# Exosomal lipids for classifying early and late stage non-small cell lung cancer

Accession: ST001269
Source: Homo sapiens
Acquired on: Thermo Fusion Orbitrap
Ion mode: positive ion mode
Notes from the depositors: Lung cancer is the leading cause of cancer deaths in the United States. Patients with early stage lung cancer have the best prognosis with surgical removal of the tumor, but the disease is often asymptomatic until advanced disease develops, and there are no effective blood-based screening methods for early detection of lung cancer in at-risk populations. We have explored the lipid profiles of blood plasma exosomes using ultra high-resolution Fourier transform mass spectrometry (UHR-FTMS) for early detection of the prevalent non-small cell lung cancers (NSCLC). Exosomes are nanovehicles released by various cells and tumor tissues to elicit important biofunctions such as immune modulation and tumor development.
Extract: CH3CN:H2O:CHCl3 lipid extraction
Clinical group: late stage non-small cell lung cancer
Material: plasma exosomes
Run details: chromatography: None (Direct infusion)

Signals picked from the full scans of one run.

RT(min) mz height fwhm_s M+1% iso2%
3.20 286.201 1.0e5 38 - -
3.20 345.231 1.0e5 118 - -
3.20 225.149 9.8e4 75 - -
3.20 634.928 9.4e4 65 - -
3.20 359.256 9.1e4 32 - -
3.29 1213.295 1.3e5 16 - -
3.57 203.085 6.9e4 18 - -
3.57 205.101 1.1e3 70 23 -
3.66 202.074 5.7e2 70 - -
3.66 205.088 5.3e2 70 - -
3.76 202.081 1.1e3 65 - -
3.76 202.108 2.7e2 29 - -
3.86 1213.732 1.2e3 59 - -
3.86 202.086 3.2e2 59 - -
3.96 202.075 1.7e3 23 - -
3.96 1213.756 1.3e3 53 - -
3.96 1213.925 6.1e2 59 - -
3.96 345.227 4.1e2 41 - -
3.96 345.289 3.0e2 59 - -
3.96 201.082 2.9e2 70 - -
3.96 776.937 2.8e2 47 - -
4.06 1213.887 7.0e2 53 - -
4.06 190.073 6.4e2 70 - -
4.06 776.865 2.6e2 59 - -
4.15 202.078 6.0e5 59 18 -
4.15 1213.767 8.3e2 59 - -
4.15 1213.744 6.6e2 53 - -
4.15 216.076 3.6e2 59 - -
4.25 203.085 7.0e4 29 - -
4.25 216.081 8.4e2 70 - -
4.35 202.078 6.1e5 47 - -
4.35 187.085 3.0e2 59 - -
4.45 1213.697 1.6e3 35 - -
4.45 1213.901 7.9e2 59 - -
4.45 345.294 2.9e2 59 - -
4.55 202.080 1.7e3 59 - -
4.55 202.082 7.8e2 70 - -
4.55 201.640 3.9e2 70 - -
4.55 202.084 3.4e2 53 - -
4.93 590.426 7.1e5 65 32 -
4.93 634.453 6.8e5 70 37 -
4.93 678.479 5.7e5 70 36 -
4.93 353.136 5.6e5 44 17 -
4.93 722.505 4.8e5 76 43 -
4.93 766.531 3.2e5 92 40 -
4.93 419.316 3.0e5 70 22 -
4.93 427.378 2.0e5 54 25 -
4.93 444.405 1.5e5 65 - -
4.93 384.217 1.4e5 27 - -
4.93 371.146 1.3e5 44 - -
4.93 926.815 1.2e5 33 - -
4.93 458.322 1.0e5 70 - -
4.93 216.923 9.2e4 188 - -
4.93 402.228 9.1e4 27 - -
4.93 449.360 8.1e4 27 - -
4.93 524.361 7.5e4 92 - -
4.93 485.204 7.2e4 38 - -
4.93 448.350 7.1e4 22 - -
4.93 682.547 6.8e4 38 - -
4.93 683.283 6.6e4 27 - -
4.93 480.335 6.1e4 81 - -
4.93 614.818 6.1e4 43 - -
4.93 348.181 5.5e4 44 - -
4.93 413.266 4.5e4 38 - -
5.02 546.400 6.7e5 65 32 -
5.02 502.374 5.5e5 60 34 -
5.02 458.348 3.8e5 65 23 -
5.02 550.468 1.1e5 27 - -
5.02 594.494 9.8e4 44 - -
5.02 766.505 9.0e4 114 - -
5.02 558.857 7.3e4 129 - -
5.02 560.416 5.3e4 38 - -
5.02 546.831 5.2e4 27 - -
5.02 214.253 4.6e4 33 - -
5.11 877.805 1.7e6 33 - -
5.11 785.588 3.3e5 44 - -
5.11 810.557 2.0e5 97 50 -
5.11 414.321 1.5e5 76 - -
5.11 638.520 1.0e5 54 - -
5.11 399.251 8.7e4 27 - -
5.11 820.739 8.1e4 48 - -
5.11 441.298 7.9e4 70 - -
5.11 898.610 6.5e4 27 - -
5.11 537.151 5.8e4 54 - -
5.11 599.380 5.7e4 81 - -
5.11 284.295 5.5e4 54 - -
5.11 568.876 5.4e4 27 - -
5.11 726.573 5.4e4 38 - -
5.11 422.882 5.0e4 27 - -
5.20 553.459 8.2e4 156 - -
5.20 209.154 5.8e4 38 - -
5.20 620.746 5.4e4 32 - -
5.29 626.844 6.9e4 194 - -
5.29 490.869 6.1e4 97 - -
5.38 815.699 6.2e4 65 - -
5.47 854.584 1.2e5 286 - -
5.47 810.532 8.6e4 81 - -
5.47 433.331 7.2e4 87 - -
5.47 204.089 6.5e4 140 - -
5.47 851.710 5.7e4 81 - -
5.47 769.594 5.3e4 81 - -
5.47 835.666 5.3e4 43 - -
5.47 590.902 5.2e4 54 - -
5.56 685.415 9.3e4 162 - -
5.56 480.573 6.4e4 54 - -
5.56 391.230 6.4e4 48 - -
5.56 156.138 5.7e4 70 - -
5.56 301.205 5.0e4 75 - -
5.65 877.805 1.7e6 32 - -
5.65 1213.412 9.5e4 38 - -
5.65 751.562 8.8e4 75 - -
5.65 722.981 8.3e4 81 - -
5.65 854.558 8.1e4 81 - -
5.65 700.968 7.3e4 59 - -
5.65 226.141 6.3e4 221 - -
5.65 768.554 6.2e4 43 - -
5.65 547.035 6.2e4 32 - -
5.65 259.282 6.1e4 113 - -
5.65 678.955 5.8e4 70 - -
5.65 823.758 5.7e4 54 - -
5.65 733.557 5.5e4 135 - -
5.65 891.821 4.8e4 38 - -
5.74 647.459 1.3e6 183 44 -
5.74 810.601 1.2e6 81 - -
5.74 785.588 3.8e5 32 - -
5.74 590.392 2.9e5 108 - -
5.74 811.033 1.2e5 280 - -
5.74 723.140 8.1e4 27 - -
5.74 634.928 7.9e4 172 - -
5.74 944.770 7.3e4 70 - -
5.74 601.645 7.3e4 205 - -
5.74 898.734 7.1e4 162 - -
5.74 550.629 6.7e4 92 - -
5.74 752.156 6.6e4 65 - -
5.74 412.434 6.6e4 118 - -
5.74 590.388 6.5e4 81 - -
5.74 898.584 6.3e4 38 - -
5.74 250.178 6.0e4 48 - -
5.74 612.915 5.7e4 65 - -
5.83 601.394 5.6e4 81 - -
6.01 877.805 1.7e6 48 - -
6.01 649.466 1.2e5 221 - -
6.01 524.850 8.6e4 205 - -
6.01 561.710 7.8e4 92 - -
6.01 499.905 7.5e4 102 - -
6.01 606.071 6.4e4 97 - -
6.01 694.832 5.0e4 32 - -
6.10 785.588 3.2e5 32 - -
6.10 535.857 9.8e4 92 - -
6.10 445.288 8.5e4 118 - -
6.10 612.652 7.6e4 65 - -
6.10 688.551 7.1e4 280 - -
6.10 391.230 6.4e4 43 - -
6.10 386.326 5.5e4 102 - -
6.19 480.322 1.1e5 188 - -
6.19 590.889 7.5e4 38 - -
6.19 669.441 7.0e4 124 - -
6.19 577.367 6.3e4 86 - -
6.19 476.395 6.2e4 75 - -
6.19 372.105 6.0e4 38 - -
6.19 302.269 5.8e4 27 - -
6.19 537.169 5.8e4 70 - -
6.19 566.570 5.5e4 65 - -
6.19 423.275 5.5e4 108 - -
6.19 209.154 5.1e4 38 - -
6.27 723.684 8.5e4 92 - -
6.27 560.872 6.4e4 113 - -
6.27 1196.824 6.4e4 75 - -
6.45 163.112 7.1e4 113 - -
6.45 668.870 6.6e4 81 - -
6.45 272.186 6.4e4 108 - -
6.45 709.136 5.9e4 54 - -
6.54 926.817 1.8e5 102 - -
6.54 579.883 8.1e4 70 - -
6.54 220.182 5.9e4 48 - -
6.54 583.470 5.8e4 65 - -
6.72 590.392 2.3e5 27 - -
6.81 877.805 1.7e6 22 - -
6.81 368.883 5.6e4 38 - -
6.90 926.817 1.8e5 81 - -
6.90 447.117 7.1e4 188 - -
6.99 856.745 8.8e4 291 - -
6.99 678.955 7.3e4 38 - -
6.99 524.371 6.6e4 167 - -
6.99 502.348 5.8e4 38 - -
7.08 810.601 1.2e6 70 - -
7.08 789.020 9.0e4 301 - -
7.08 551.381 6.2e4 70 - -
7.08 280.097 5.6e4 32 - -
7.08 697.581 4.7e4 54 - -
7.17 173.449 1.6e5 65 - -
7.17 808.576 8.7e4 269 - -
7.17 546.374 7.9e4 81 - -
7.17 908.776 7.6e4 183 - -
7.17 820.739 7.2e4 32 - -
7.17 669.629 6.7e4 118 - -
7.17 730.594 6.2e4 118 - -
7.17 893.700 5.8e4 48 - -
7.26 590.392 2.4e5 65 - -
7.26 250.178 6.4e4 70 - -
7.26 203.107 6.4e4 38 - -
7.26 537.169 6.0e4 32 - -
7.26 277.216 5.7e4 43 - -
7.35 568.375 1.2e5 221 - -
7.35 600.882 6.2e4 27 - -
7.35 723.684 6.0e4 92 - -
7.44 810.601 1.1e6 22 - -
7.44 772.585 8.2e4 167 - -
7.44 502.339 8.0e4 108 - -
7.44 929.757 7.5e4 307 - -
7.44 788.672 6.1e4 151 - -
7.44 415.254 4.9e4 38 - -
7.53 808.585 5.6e5 296 - -
7.53 513.843 8.7e4 210 - -
7.53 901.726 7.2e4 296 - -
7.53 824.770 6.9e4 32 - -
7.53 769.594 5.8e4 43 - -
7.62 877.805 1.6e6 65 - -
7.62 815.700 7.9e4 161 - -
7.62 412.434 7.7e4 102 - -
7.62 638.572 7.1e4 264 - -
7.71 252.159 8.1e4 183 - -
7.71 429.089 6.5e4 140 - -
7.71 752.156 6.4e4 65 - -
7.71 804.844 5.8e4 54 - -
7.80 854.558 9.3e4 199 - -
7.80 872.539 7.5e4 108 - -
7.80 372.105 6.2e4 75 - -
7.80 651.866 5.4e4 38 - -
7.89 785.588 3.7e5 118 - -
7.89 737.146 9.3e4 275 - -
7.89 1001.791 5.1e4 48 - -
7.98 568.876 9.9e4 226 - -
7.98 579.883 8.2e4 32 - -
7.98 759.638 7.7e4 248 - -
7.98 590.889 6.9e4 70 - -
8.07 855.060 9.1e4 237 - -
8.07 620.746 7.2e4 75 - -
8.16 810.601 1.1e6 48 - -
8.16 722.981 8.3e4 167 - -
8.16 944.770 6.8e4 108 - -
8.16 648.577 6.4e4 248 - -
8.16 833.586 6.1e4 108 - -
8.25 877.805 1.6e6 43 - -
8.25 524.361 8.7e4 118 - -
8.25 860.770 7.6e4 48 - -
8.25 796.585 5.8e4 32 - -
8.25 237.149 5.6e4 59 - -
8.34 568.387 8.3e4 318 - -
8.34 987.930 7.1e4 38 - -
8.34 298.274 5.9e4 75 - -
8.43 736.857 8.1e4 108 - -
8.43 445.288 7.6e4 183 - -
8.43 560.872 7.5e4 92 - -
8.43 835.666 7.2e4 65 - -
8.43 908.776 6.2e4 48 - -
8.52 590.392 2.7e5 32 - -
8.52 490.869 5.9e4 22 - -
8.70 785.588 3.8e5 22 - -
8.70 744.994 9.6e4 296 - -
8.70 1001.792 7.2e4 75 - -
8.70 824.770 6.6e4 43 - -
8.70 368.883 6.2e4 38 - -
8.70 756.554 6.2e4 32 - -
8.70 777.124 6.0e4 38 - -
8.79 767.535 6.7e4 22 - -
8.79 828.810 5.7e4 32 - -
8.88 561.710 1.0e5 151 - -
8.88 546.374 7.6e4 70 - -
8.88 584.356 7.1e4 43 - -
9.15 700.968 8.4e4 183 - -
9.15 877.073 8.1e4 54 - -
9.15 566.570 7.5e4 92 - -
9.15 930.848 7.2e4 253 - -
9.15 932.864 6.3e4 75 - -
9.24 877.805 1.8e6 54 - -
9.24 810.601 1.2e6 43 - -
9.24 906.710 9.1e4 118 - -
9.24 834.754 6.5e4 264 - -
9.24 415.212 6.3e4 323 - -
9.33 926.817 1.7e5 70 - -
9.33 609.389 7.3e4 70 - -
9.33 452.278 7.1e4 81 - -
9.33 547.034 7.1e4 54 - -
9.33 551.381 6.9e4 97 - -
9.33 216.923 6.6e4 65 - -
9.33 299.306 6.3e4 75 - -
9.41 535.857 9.7e4 215 - -
9.41 582.458 6.8e4 54 - -
9.41 532.359 6.7e4 54 - -
9.41 830.567 6.1e4 102 - -
9.59 467.301 9.7e4 318 - -
9.59 796.621 8.7e4 323 - -
9.59 209.154 8.0e4 124 - -
9.59 550.629 6.9e4 92 - -
9.59 280.097 6.2e4 27 - -
9.59 226.141 5.6e4 59 - -
9.68 502.339 8.2e4 38 - -
9.68 200.201 7.1e4 32 - -
9.68 207.174 6.1e4 27 - -
9.86 384.223 5.9e4 32 - -
10.04 1213.612 1.2e5 32 - -
10.13 877.805 1.5e6 54 - -
10.13 930.849 6.0e4 32 - -
10.22 538.431 6.7e4 54 - -
